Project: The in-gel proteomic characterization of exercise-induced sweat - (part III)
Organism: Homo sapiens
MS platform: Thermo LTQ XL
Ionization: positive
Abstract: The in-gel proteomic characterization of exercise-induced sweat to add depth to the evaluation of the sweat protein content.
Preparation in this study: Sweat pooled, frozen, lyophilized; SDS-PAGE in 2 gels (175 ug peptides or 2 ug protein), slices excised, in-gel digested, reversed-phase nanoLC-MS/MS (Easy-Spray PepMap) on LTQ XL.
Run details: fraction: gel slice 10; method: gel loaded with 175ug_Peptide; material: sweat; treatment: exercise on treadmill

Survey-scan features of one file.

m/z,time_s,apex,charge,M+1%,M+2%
1010.720,486,1.0e3,1,47,-
727.782,486,9.8e2,-,-,-
543.776,486,7.7e2,-,-,-
620.835,486,7.6e2,-,-,-
866.758,486,7.1e2,-,-,-
364.889,486,6.4e2,-,-,-
719.865,486,6.4e2,-,-,-
753.825,486,5.0e2,-,-,-
1017.739,486,4.5e2,-,-,-
712.820,495,2.6e3,-,-,-
606.772,495,2.5e3,-,-,-
464.873,495,2.1e3,-,-,-
1004.705,495,8.6e2,-,-,-
747.830,495,6.6e2,-,-,-
711.823,495,5.7e2,-,-,-
613.872,495,4.7e2,-,-,-
596.824,505,6.0e2,-,-,-
591.870,505,5.7e2,-,-,-
807.740,505,5.6e2,-,-,-
453.856,505,4.5e2,-,-,-
418.881,513,4.3e3,-,-,-
446.826,513,3.4e3,-,-,-
419.882,513,2.8e3,-,-,-
414.829,513,2.2e3,-,-,-
400.876,513,2.2e3,-,-,-
394.863,513,2.1e3,-,-,-
608.752,513,1.9e3,-,-,-
696.788,513,1.5e3,-,-,-
530.858,513,1.4e3,-,-,-
408.872,513,1.3e3,-,-,-
451.873,513,1.2e3,-,-,-
553.801,513,9.6e2,-,-,-
470.829,513,9.3e2,-,-,-
578.822,513,7.5e2,-,-,-
572.846,513,7.5e2,-,-,-
557.816,513,6.5e2,-,-,-
535.789,513,6.4e2,-,-,-
566.848,513,6.1e2,-,-,-
434.875,513,4.5e2,-,-,-
423.837,518,8.4e3,1,42,-
